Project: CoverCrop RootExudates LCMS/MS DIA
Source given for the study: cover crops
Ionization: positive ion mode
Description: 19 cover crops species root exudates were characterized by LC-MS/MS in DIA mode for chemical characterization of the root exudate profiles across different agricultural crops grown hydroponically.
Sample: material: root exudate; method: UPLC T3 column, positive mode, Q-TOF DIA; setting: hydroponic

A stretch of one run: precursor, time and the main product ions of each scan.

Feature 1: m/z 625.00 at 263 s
MZ = [133.087,279.119,300.120,508.298,509.301,569.314,570.320,583.293,585.287,620.398,621.401]
ab = [5,5,7,17,4,100,20,5,11,18,6]

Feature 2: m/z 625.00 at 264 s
MZ = [91.054,105.070,133.088,279.120,300.121,311.183,508.299,569.314,570.317,571.319,583.293,585.288,620.398,621.401]
ab = [4,5,5,6,12,4,13,100,26,5,8,11,18,6]

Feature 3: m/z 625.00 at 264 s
MZ = [91.054,105.070,115.054,124.076,133.090,152.107,279.120,300.120,311.183,479.246,508.299,569.314,570.317,583.293,585.288,597.272,620.398,621.401]
ab = [8,9,7,6,7,6,7,25,8,6,12,100,25,13,11,8,31,10]

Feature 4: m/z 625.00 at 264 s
MZ = [91.054,105.070,115.054,124.076,152.107,208.113,279.119,300.120,311.183,435.219,479.246,508.299,569.314,570.316,583.293,597.272,620.398,621.401]
ab = [16,18,15,14,16,14,12,58,17,12,12,12,100,24,21,18,62,20]

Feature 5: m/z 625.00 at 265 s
MZ = [91.054,105.070,115.054,124.076,152.107,208.112,279.120,300.121,301.124,311.182,421.240,435.219,479.246,569.313,583.292,597.272,620.398,621.401]
ab = [21,21,18,23,25,26,14,100,17,25,19,19,16,51,15,19,58,18]

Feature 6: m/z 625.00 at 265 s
MZ = [91.054,105.070,115.054,124.076,128.065,152.107,180.102,208.112,278.139,279.120,300.121,301.124,311.182,421.240,435.220,479.246,569.313,620.398]
ab = [14,15,10,24,10,24,10,24,12,10,100,16,19,17,16,13,12,25]

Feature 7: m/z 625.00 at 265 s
MZ = [91.054,105.070,115.054,124.076,128.066,152.107,180.102,208.112,244.095,278.139,300.121,301.124,311.183,421.240,435.220,479.246,607.367,620.397]
ab = [9,10,7,23,8,24,9,15,8,12,100,17,16,16,14,11,7,9]

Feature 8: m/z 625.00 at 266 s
MZ = [91.054,96.045,105.070,124.076,128.067,152.107,180.102,208.113,244.095,278.139,300.120,301.124,311.183,421.240,435.219,449.309,479.245,607.367]
ab = [8,7,10,23,9,24,9,10,8,12,100,17,18,23,15,7,10,8]

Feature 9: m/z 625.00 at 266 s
MZ = [91.054,105.070,124.076,128.066,152.107,180.102,244.095,278.139,300.120,301.124,306.206,311.183,421.240,435.219,449.309,465.265,479.244,607.367]
ab = [10,13,23,12,24,9,9,12,100,17,8,25,36,23,15,10,10,9]

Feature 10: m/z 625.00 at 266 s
MZ = [91.054,105.070,124.076,128.067,152.107,208.117,273.167,278.139,300.121,301.124,306.206,311.183,421.240,435.220,449.308,465.266,517.224,607.366]
ab = [16,20,23,19,24,12,13,13,100,16,16,42,56,45,31,21,12,14]

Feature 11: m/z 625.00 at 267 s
MZ = [91.054,105.070,124.076,128.065,152.107,172.087,198.066,208.128,243.088,273.167,300.121,306.206,311.183,421.240,435.220,449.308,465.266,607.367]
ab = [30,39,27,33,26,30,34,40,26,31,100,31,77,97,99,70,48,32]

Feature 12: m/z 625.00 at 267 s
MZ = [91.054,105.069,115.054,123.071,128.064,172.087,198.066,208.129,243.088,273.167,300.121,311.183,421.240,435.220,449.309,465.266,479.245,607.366]
ab = [34,34,24,32,29,48,54,42,40,27,43,77,93,100,58,43,29,35]

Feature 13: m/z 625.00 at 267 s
MZ = [91.054,105.069,115.054,123.070,128.063,172.087,198.066,208.131,243.088,279.116,311.183,421.240,435.220,449.199,449.308,465.265,479.246,607.366]
ab = [33,32,26,32,27,59,65,32,52,30,82,100,86,22,40,21,28,30]

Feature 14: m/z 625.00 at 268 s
MZ = [91.054,105.070,115.054,119.085,123.070,128.062,172.087,198.066,208.131,243.088,311.183,421.240,422.244,435.220,449.200,449.307,479.245,607.366]
ab = [29,26,22,19,20,24,61,68,20,50,67,100,22,67,20,23,20,24]

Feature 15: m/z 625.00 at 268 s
MZ = [91.054,105.070,114.091,115.055,119.085,128.063,172.087,198.066,205.122,243.088,273.166,311.183,421.240,422.243,435.219,449.199,449.307,607.367]
ab = [31,26,19,24,20,26,53,61,19,46,18,65,100,20,65,17,18,23]

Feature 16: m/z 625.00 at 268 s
MZ = [91.054,105.070,114.091,115.054,119.085,128.062,172.087,198.066,205.122,243.088,273.167,311.182,421.240,435.218,449.198,449.307,607.366,619.367]
ab = [35,33,22,27,23,30,42,45,28,36,33,62,100,76,19,26,26,20]

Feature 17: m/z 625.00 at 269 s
MZ = [91.054,105.070,114.092,115.055,119.085,128.063,131.084,172.086,174.147,198.066,205.122,273.167,311.183,421.240,435.219,449.307,607.366,619.366]
ab = [41,40,30,36,30,38,23,27,24,26,39,59,69,100,85,46,33,24]

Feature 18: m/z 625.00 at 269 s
MZ = [91.054,105.070,114.092,115.054,119.085,128.062,131.084,171.080,205.122,273.167,311.182,421.240,422.243,435.218,449.199,449.308,607.366,619.366]
ab = [45,38,32,37,27,38,24,23,30,84,65,100,21,91,27,52,28,24]

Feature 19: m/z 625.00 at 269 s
MZ = [91.054,105.070,114.091,115.054,119.085,128.062,131.084,171.081,273.167,311.182,421.240,422.243,435.219,449.199,449.308,607.366,613.339,619.367]
ab = [36,33,23,30,22,29,18,19,86,56,100,21,86,25,33,20,46,18]

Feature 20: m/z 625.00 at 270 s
MZ = [91.054,105.070,114.092,115.054,119.085,128.062,171.080,220.170,273.167,311.183,421.241,422.244,435.220,436.223,449.199,607.367,613.340,614.344]
ab = [24,21,14,21,14,24,18,14,61,37,100,20,76,16,18,18,76,21]

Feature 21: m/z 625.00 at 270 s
MZ = [91.054,105.070,115.054,119.086,128.062,171.080,220.170,266.175,273.167,311.182,421.240,422.243,435.219,436.222,449.198,607.367,613.339,614.343]
ab = [18,16,16,9,20,16,9,9,47,24,84,17,61,12,12,13,100,27]

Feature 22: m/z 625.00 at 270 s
MZ = [91.054,105.070,115.054,119.085,128.062,171.080,273.167,301.104,311.183,421.240,422.243,435.219,436.221,449.199,479.245,607.367,613.339,614.343]
ab = [12,10,11,6,13,10,33,6,14,55,11,40,8,9,6,8,100,28]

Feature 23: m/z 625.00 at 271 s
MZ = [91.054,105.070,115.054,119.085,128.062,133.087,171.080,273.167,301.104,311.182,421.240,422.243,435.219,449.199,479.245,613.339,614.343,615.345]
ab = [10,9,9,5,10,6,7,27,6,10,38,8,28,6,5,100,28,6]

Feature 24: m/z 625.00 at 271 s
MZ = [91.055,105.070,114.092,115.054,119.085,128.062,133.089,273.167,301.105,307.151,311.183,421.240,422.244,435.220,479.245,613.340,614.343,615.345]
ab = [9,7,5,8,5,8,7,26,5,5,10,34,7,19,5,100,26,6]

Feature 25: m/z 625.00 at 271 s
MZ = [91.054,105.070,114.091,115.054,119.086,128.063,133.088,273.168,301.104,311.183,421.240,422.243,435.220,591.359,613.340,614.344,615.345]
ab = [8,6,4,6,4,6,5,24,4,10,26,5,11,5,100,27,6]

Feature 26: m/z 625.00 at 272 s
MZ = [91.054,105.070,115.054,133.088,273.167,311.182,421.240,435.219,591.358,613.340,614.344,615.344]
ab = [6,5,5,5,19,6,13,6,4,100,28,6]

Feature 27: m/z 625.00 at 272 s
MZ = [133.088,273.167,421.240,591.359,613.339,614.343,615.345]
ab = [5,13,4,5,100,28,6]

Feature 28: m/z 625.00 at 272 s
MZ = [133.088,273.167,591.358,613.339,614.343,615.345]
ab = [6,10,5,100,28,6]

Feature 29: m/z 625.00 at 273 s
MZ = [91.054,133.088,273.167,311.182,591.358,613.340,614.343,615.345]
ab = [5,6,9,5,5,100,27,6]

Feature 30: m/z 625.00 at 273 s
MZ = [91.054,105.070,114.091,115.054,119.085,128.063,129.069,131.084,133.085,273.167,301.104,311.182,449.308,511.179,591.359,613.339,614.343,615.343]
ab = [10,7,6,8,5,7,4,4,4,10,11,8,5,5,5,100,26,6]

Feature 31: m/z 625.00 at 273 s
MZ = [91.054,105.070,114.091,115.054,119.085,128.062,143.082,162.127,205.081,220.169,273.167,301.104,311.182,338.231,449.309,511.178,613.339,614.343]
ab = [24,17,14,19,10,14,10,18,12,19,16,27,16,13,13,11,100,27]

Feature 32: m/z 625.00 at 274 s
MZ = [91.054,105.070,114.091,115.054,128.062,143.082,162.128,205.081,220.169,248.164,266.175,273.167,301.104,303.120,311.182,338.230,449.308,613.339]
ab = [65,41,39,46,35,28,90,37,100,30,44,36,61,30,36,40,37,88]

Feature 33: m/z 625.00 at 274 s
MZ = [91.054,105.070,114.092,115.055,128.062,147.105,162.127,205.080,220.169,248.164,266.175,273.167,301.104,311.182,337.208,338.230,449.308,523.271]
ab = [39,27,28,31,20,18,86,21,100,27,44,27,24,24,20,23,30,19]

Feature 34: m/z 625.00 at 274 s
MZ = [91.054,105.070,114.091,115.054,119.085,128.063,147.106,162.127,190.123,220.169,248.164,266.175,273.167,311.182,337.209,449.309,523.271,621.381]
ab = [40,26,24,29,16,17,17,83,15,100,27,47,28,26,16,41,19,24]

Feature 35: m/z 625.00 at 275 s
MZ = [77.039,91.054,105.070,112.112,114.091,115.054,119.085,128.062,135.081,162.127,220.169,248.164,266.175,273.167,311.182,449.309,523.271,621.381]
ab = [20,57,34,20,28,42,20,21,21,85,100,28,47,42,35,82,25,54]

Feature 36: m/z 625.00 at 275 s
MZ = [77.039,91.054,105.070,112.112,114.091,115.054,119.086,135.080,162.127,220.169,266.175,273.166,311.182,449.309,523.271,619.366,621.381,622.385]
ab = [23,73,41,27,33,46,25,24,57,66,33,43,37,93,32,24,100,31]

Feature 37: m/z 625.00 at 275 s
MZ = [91.054,105.070,112.112,114.091,115.054,119.085,162.128,220.170,273.167,296.147,311.182,350.234,449.309,465.266,479.245,523.271,621.382,622.385]
ab = [54,35,27,26,36,19,23,25,28,20,29,22,59,27,23,27,100,31]

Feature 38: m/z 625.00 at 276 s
MZ = [91.054,105.070,112.112,114.092,115.054,119.085,121.029,128.063,135.080,311.182,350.233,449.308,465.266,479.246,523.272,619.366,621.382,622.386]
ab = [50,36,22,28,34,23,22,22,19,27,30,38,37,32,27,23,100,31]

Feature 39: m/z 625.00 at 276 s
MZ = [91.054,105.070,112.112,114.091,115.054,119.085,121.029,128.062,268.154,311.182,350.233,465.266,479.246,509.292,523.271,619.365,621.382,622.385]
ab = [43,33,21,27,31,23,31,23,26,24,41,49,43,20,24,26,100,33]

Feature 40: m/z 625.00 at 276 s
MZ = [91.054,105.070,114.091,115.054,119.085,121.028,128.063,186.092,268.154,311.183,350.233,465.266,479.245,509.291,523.272,619.366,621.381,622.385]
ab = [36,30,26,27,23,36,23,32,26,24,43,62,50,28,23,23,100,32]

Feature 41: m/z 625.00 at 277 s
MZ = [91.054,105.070,114.091,115.054,119.085,121.029,128.063,186.092,268.155,285.130,311.182,350.234,465.266,479.245,509.292,523.271,621.381,622.385]
ab = [32,24,21,22,21,31,21,39,19,18,20,32,78,51,28,17,100,32]

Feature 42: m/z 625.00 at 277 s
MZ = [91.054,105.070,114.091,115.054,119.086,121.028,128.063,186.092,285.130,311.182,350.235,465.266,466.271,479.245,509.292,523.271,621.383,622.386]
ab = [21,17,16,16,14,23,15,25,14,16,14,63,14,45,16,12,100,32]

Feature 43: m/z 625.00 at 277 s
MZ = [91.054,105.070,114.092,115.054,119.086,121.028,128.063,186.092,285.131,311.182,465.266,479.246,480.248,493.226,523.273,599.400,621.382,622.386]
ab = [13,12,11,11,10,16,10,13,13,10,41,42,8,9,10,8,100,33]

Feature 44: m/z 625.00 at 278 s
MZ = [91.054,105.070,114.091,115.054,119.085,121.029,128.063,200.071,285.131,335.094,465.266,479.079,479.246,480.249,493.227,523.272,621.382,622.386]
ab = [12,9,9,9,8,15,9,8,14,9,29,10,40,8,9,9,100,32]

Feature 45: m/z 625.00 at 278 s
MZ = [91.054,105.070,114.091,115.054,119.085,121.028,128.063,200.071,285.131,335.093,465.266,479.079,479.246,480.250,493.225,599.401,621.382,622.385]
ab = [12,11,9,10,8,21,10,10,15,11,31,12,44,9,10,8,100,32]

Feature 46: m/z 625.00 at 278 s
MZ = [91.054,105.070,114.092,115.054,121.029,128.062,171.080,189.090,200.071,285.131,335.092,465.266,466.271,479.079,479.246,493.226,621.382,622.385]
ab = [13,12,9,12,33,12,9,12,11,13,14,43,10,12,42,12,100,32]

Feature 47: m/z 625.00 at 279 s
MZ = [91.054,105.070,115.054,121.028,128.062,161.096,171.080,189.091,200.071,335.092,350.102,465.266,466.272,479.246,493.225,525.194,621.382,622.385]
ab = [14,12,13,44,15,10,12,16,11,17,12,56,13,33,11,10,100,33]

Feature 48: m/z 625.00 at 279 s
MZ = [91.054,105.070,115.054,119.085,121.029,128.062,149.024,161.096,171.081,189.091,311.183,335.092,350.102,465.266,466.272,479.246,621.383,622.386]
ab = [13,13,12,8,38,14,8,9,10,13,9,22,16,48,12,24,100,34]

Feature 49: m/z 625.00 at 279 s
MZ = [91.054,105.070,115.054,121.029,128.062,149.023,189.091,335.092,350.102,352.117,368.112,370.129,400.138,465.266,466.272,479.245,621.382,622.385]
ab = [12,12,10,25,13,9,9,28,22,8,11,9,9,38,9,21,100,30]

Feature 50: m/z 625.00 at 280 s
MZ = [91.054,105.070,115.054,121.028,128.062,149.023,305.099,335.091,350.102,352.116,368.112,370.128,400.139,465.266,466.271,479.245,621.382,622.385]
ab = [14,14,11,15,13,11,10,30,26,9,13,10,12,38,10,21,100,31]

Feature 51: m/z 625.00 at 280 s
MZ = [91.054,105.070,115.054,119.085,128.062,133.087,149.023,200.071,305.100,335.092,350.102,368.113,400.139,465.266,466.271,479.246,621.382,622.385]
ab = [16,17,12,11,15,12,13,11,12,26,23,12,11,52,13,28,100,32]

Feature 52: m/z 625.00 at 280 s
MZ = [91.054,105.070,115.054,119.085,128.063,133.087,149.023,161.060,191.071,200.071,208.112,335.092,350.102,465.266,466.271,479.246,621.382,622.385]
ab = [20,22,14,13,17,21,14,13,13,13,12,17,17,84,18,44,100,33]

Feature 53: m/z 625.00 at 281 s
MZ = [91.054,105.070,115.054,119.085,128.063,133.088,161.060,191.071,208.112,224.143,301.105,348.105,465.266,466.270,479.245,493.224,621.382,622.385]
ab = [21,24,16,16,16,20,15,19,12,20,12,14,100,22,58,14,90,29]

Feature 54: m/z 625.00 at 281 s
MZ = [91.054,105.070,115.054,119.085,128.063,133.087,161.060,191.071,224.143,301.105,348.105,465.266,466.270,479.246,480.249,493.225,621.382,622.385]
ab = [21,26,17,16,13,16,16,28,28,15,14,100,22,71,15,16,82,26]

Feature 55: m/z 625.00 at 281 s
MZ = [91.054,105.070,114.092,115.054,119.086,128.063,133.088,191.071,208.113,224.143,301.105,465.266,466.270,479.246,480.249,493.226,621.382,622.385]
ab = [23,24,14,18,19,14,14,36,16,32,27,100,21,80,15,18,71,22]

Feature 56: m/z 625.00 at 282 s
MZ = [91.054,105.070,115.054,116.069,119.085,131.085,191.070,208.112,224.143,301.105,465.266,466.270,479.246,480.250,493.226,562.393,621.382,622.385]
ab = [24,22,17,14,19,16,34,18,29,39,100,22,78,16,18,24,48,15]

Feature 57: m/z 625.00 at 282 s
MZ = [91.054,105.070,115.054,116.070,119.085,131.085,149.096,191.071,208.112,224.143,301.105,465.267,466.269,479.246,480.250,493.226,562.393,621.382]
ab = [20,18,16,14,18,15,12,23,16,17,48,100,21,61,13,15,23,23]

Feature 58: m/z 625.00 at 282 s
MZ = [91.054,98.060,105.070,114.092,115.054,116.069,119.085,131.085,149.024,149.096,191.070,208.112,301.104,465.266,466.270,479.246,493.227,562.392]
ab = [21,13,18,11,16,16,20,15,13,14,16,16,58,100,21,49,14,19]

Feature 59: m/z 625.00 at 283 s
MZ = [91.054,98.060,105.070,114.091,115.054,116.069,119.085,128.063,131.085,149.023,149.095,208.112,301.104,305.102,465.266,466.270,479.245,562.392]
ab = [25,13,24,15,20,18,26,15,19,18,15,17,62,14,100,21,47,17]

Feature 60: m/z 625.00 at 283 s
MZ = [91.054,105.070,114.092,115.054,119.085,128.062,131.085,149.023,149.095,208.111,224.141,301.104,305.100,365.193,465.266,466.270,479.246,483.184]
ab = [37,34,20,27,42,20,26,28,21,21,23,79,21,22,100,22,54,20]

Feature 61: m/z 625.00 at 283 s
MZ = [77.039,91.054,105.070,114.091,115.054,119.085,131.085,149.023,149.096,177.098,200.071,224.142,301.105,305.102,365.192,465.266,479.245,483.184]
ab = [28,49,46,27,39,55,34,32,30,28,33,31,100,27,29,75,50,31]

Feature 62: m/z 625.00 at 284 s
MZ = [77.039,91.054,105.070,114.091,115.054,119.085,131.085,149.023,149.095,177.098,184.113,200.071,200.143,224.142,301.104,365.192,465.265,479.245]
ab = [26,44,43,24,32,48,31,28,27,23,32,33,27,23,100,28,29,25]

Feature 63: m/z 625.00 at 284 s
MZ = [77.039,91.054,105.070,107.085,114.092,115.054,119.085,131.085,135.080,149.023,149.096,184.113,185.119,200.071,200.143,301.104,365.193,562.391]
ab = [24,38,38,19,19,31,38,27,19,19,26,41,23,31,31,100,24,21]

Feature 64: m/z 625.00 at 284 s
MZ = [77.039,91.054,105.070,107.085,115.054,119.085,128.063,131.085,135.080,149.096,184.112,185.119,200.071,200.143,212.144,301.104,365.192,562.391]
ab = [23,40,43,17,30,37,19,25,18,26,47,27,35,36,17,100,26,25]

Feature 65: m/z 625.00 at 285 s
MZ = [77.039,91.054,105.070,114.092,115.054,119.085,128.063,131.085,142.077,149.096,184.112,185.119,200.070,200.143,212.143,301.104,365.193,562.391]
ab = [26,46,52,19,38,45,24,26,20,24,56,30,54,41,20,100,38,26]

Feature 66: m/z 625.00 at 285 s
MZ = [77.039,91.054,105.070,115.054,119.085,128.062,131.085,141.069,142.077,149.096,184.112,185.119,200.070,200.143,212.143,301.104,364.081,365.192]
ab = [34,62,83,59,59,34,32,30,39,29,58,33,100,48,29,82,30,67]

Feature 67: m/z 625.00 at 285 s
MZ = [77.039,91.054,105.070,115.054,119.085,128.062,133.065,141.070,142.077,161.059,184.112,200.070,200.143,212.143,301.104,364.080,365.192,509.292]
ab = [30,63,88,59,57,37,31,41,52,33,36,100,32,29,40,49,74,29]

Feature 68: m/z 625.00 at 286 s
MZ = [77.039,79.054,91.054,105.070,114.092,115.054,119.086,128.063,133.065,141.070,142.077,157.100,161.060,175.112,200.071,364.081,365.193,509.293]
ab = [53,33,77,100,23,44,49,24,24,34,47,21,29,23,65,36,43,21]

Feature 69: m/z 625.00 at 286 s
MZ = [91.054,105.070,115.054,117.069,119.085,128.063,133.065,141.069,142.077,157.100,161.059,175.111,200.070,364.080,365.193,509.291,523.271,617.286]
ab = [66,100,68,28,57,37,28,59,73,31,31,30,58,47,52,48,34,36]

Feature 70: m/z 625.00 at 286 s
MZ = [91.054,105.070,114.091,115.054,117.069,119.085,128.063,141.069,142.077,157.100,175.111,200.071,315.086,364.080,365.192,509.292,523.271,617.286]
ab = [73,100,26,69,26,57,39,55,76,29,29,32,26,27,39,66,42,42]

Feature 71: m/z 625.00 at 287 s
MZ = [91.054,105.070,115.054,117.069,119.085,128.063,141.070,142.077,175.111,254.057,315.086,365.193,442.232,443.227,509.292,523.271,562.391,617.286]
ab = [76,100,68,29,57,41,51,61,29,32,58,35,34,29,87,60,32,39]

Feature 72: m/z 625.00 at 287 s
MZ = [77.039,91.054,105.070,114.092,115.054,119.085,128.062,131.085,141.070,142.077,254.057,315.086,365.192,442.233,443.229,509.292,523.271,562.393]
ab = [28,79,77,29,64,49,41,32,35,42,59,100,31,48,34,87,80,42]

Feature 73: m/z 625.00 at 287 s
MZ = [91.054,105.070,114.091,115.054,119.085,128.063,131.085,149.096,212.144,254.057,282.052,300.063,315.086,365.192,442.233,509.292,523.272,562.392]
ab = [48,42,20,38,27,25,22,20,19,59,29,24,100,23,29,52,64,38]

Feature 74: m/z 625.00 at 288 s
MZ = [91.054,105.070,115.054,119.085,128.063,131.084,149.096,254.057,282.052,299.054,300.062,315.086,316.089,353.157,365.192,509.292,523.272,562.392]
ab = [32,23,23,15,14,16,15,58,28,17,23,100,16,15,17,36,48,37]
